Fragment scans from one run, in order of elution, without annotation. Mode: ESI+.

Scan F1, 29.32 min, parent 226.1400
57.988 / 294
58.065 / 358
59.042 / 353
61.004 / 399
65.057 / 307
65.938 / 304
71.013 / 334
100.112 / 1725
105.935 / 318
107.988 / 331
115.943 / 303
116.097 / 300
116.100 / 263
117.138 / 396
129.129 / 308
137.114 / 357
149.173 / 330
159.149 / 587
180.136 / 319
188.222 / 263
203.817 / 303
209.165 / 10000
220.753 / 346

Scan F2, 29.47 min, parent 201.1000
108.044 / 1169
184.133 / 10000
201.102 / 3049

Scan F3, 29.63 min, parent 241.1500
96.081 / 310
113.107 / 260
114.091 / 2405
128.071 / 777
143.118 / 284
196.133 / 322
205.134 / 289
206.118 / 230
213.160 / 8237
222.959 / 457
222.993 / 279
223.115 / 318
223.144 / 4031
224.128 / 10000
224.149 / 232

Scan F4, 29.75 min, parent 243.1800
98.096 / 584
123.117 / 398
193.139 / 1774
208.133 / 326
215.139 / 420
215.152 / 289
225.160 / 3601
226.107 / 280
226.144 / 10000

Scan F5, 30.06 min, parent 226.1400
57.043 / 427
62.986 / 353
70.913 / 323
97.862 / 374
99.902 / 417
100.112 / 1440
110.913 / 491
117.084 / 408
136.039 / 480
136.067 / 416
149.148 / 405
157.864 / 377
174.928 / 479
176.940 / 414
182.832 / 385
199.086 / 781
209.165 / 10000
216.142 / 440

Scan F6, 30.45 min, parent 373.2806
187.096 / 945
209.165 / 588
210.160 / 282
210.168 / 822
226.144 / 1076
227.131 / 424
227.175 / 310
228.123 / 1110
228.179 / 540
242.138 / 353
242.159 / 704
256.119 / 334
256.174 / 1048
263.828 / 350
327.096 / 459
327.202 / 1681
328.175 / 342
328.205 / 10000
334.994 / 276
337.174 / 318
338.160 / 504
339.218 / 398
344.312 / 432
344.347 / 285
354.295 / 576
355.095 / 363
355.150 / 331
355.186 / 7539
355.209 / 282
355.228 / 554
355.245 / 359
355.831 / 358
356.172 / 1429
356.213 / 418
356.245 / 3333
357.066 / 1609

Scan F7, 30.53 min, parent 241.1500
96.081 / 205
113.107 / 246
114.091 / 2178
128.071 / 624
143.118 / 257
196.133 / 214
205.133 / 224
213.160 / 1827
222.959 / 392
223.115 / 391
223.144 / 3367
224.128 / 10000
224.149 / 287

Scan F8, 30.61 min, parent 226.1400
65.890 / 278
94.054 / 314
100.112 / 1372
108.972 / 282
137.896 / 295
186.806 / 282
186.855 / 331
191.045 / 318
209.165 / 10000
210.120 / 312

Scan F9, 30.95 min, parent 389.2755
130.059 / 510
179.073 / 555
186.035 / 559
195.812 / 574
240.990 / 653
242.139 / 1040
243.143 / 615
253.267 / 575
255.143 / 555
258.153 / 626
260.149 / 881
281.740 / 634
284.892 / 587
291.187 / 529
294.721 / 615
304.800 / 1815
322.811 / 1133
343.864 / 589
344.187 / 815
353.748 / 633
354.171 / 672
354.211 / 982
355.213 / 1646
356.839 / 513
371.182 / 2156
371.237 / 10000
372.239 / 6812

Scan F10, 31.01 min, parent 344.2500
114.091 / 219
196.133 / 221
214.144 / 1148
217.155 / 250
241.155 / 1823
244.202 / 1104
308.197 / 248
309.181 / 2466
326.207 / 10000
326.245 / 299
327.191 / 4883
327.228 / 486
344.254 / 1254

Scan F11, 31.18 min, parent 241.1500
96.081 / 348
100.112 / 239
113.107 / 370
114.091 / 2903
128.071 / 863
143.118 / 474
196.133 / 1521
197.165 / 226
205.134 / 487
206.117 / 306
213.160 / 1765
222.959 / 247
223.115 / 410
223.144 / 5879
224.128 / 10000
224.149 / 295

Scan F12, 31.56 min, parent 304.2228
111.982 / 357
122.937 / 379
123.004 / 343
175.003 / 1219
204.044 / 3812
205.049 / 809
213.781 / 404
220.039 / 6086
221.043 / 840
232.039 / 10000
233.043 / 1406
242.157 / 529
248.034 / 3413
248.252 / 376
250.174 / 426
252.062 / 381
262.857 / 1157
276.029 / 8602
277.033 / 1359
277.156 / 414
285.888 / 439
286.132 / 535
286.149 / 1725
286.185 / 1234
286.220 / 538
286.789 / 963
286.831 / 666
286.896 / 506
287.160 / 849

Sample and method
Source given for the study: environmental samples
Acquired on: LTQ Orbitrap Velos Pro
Health: hydraulic fracturing impacted
Setting: Laurel stream
Time: day 0
Microcosm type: abiotic
Treatment: DBNPA biocide
Material: stream water
Study: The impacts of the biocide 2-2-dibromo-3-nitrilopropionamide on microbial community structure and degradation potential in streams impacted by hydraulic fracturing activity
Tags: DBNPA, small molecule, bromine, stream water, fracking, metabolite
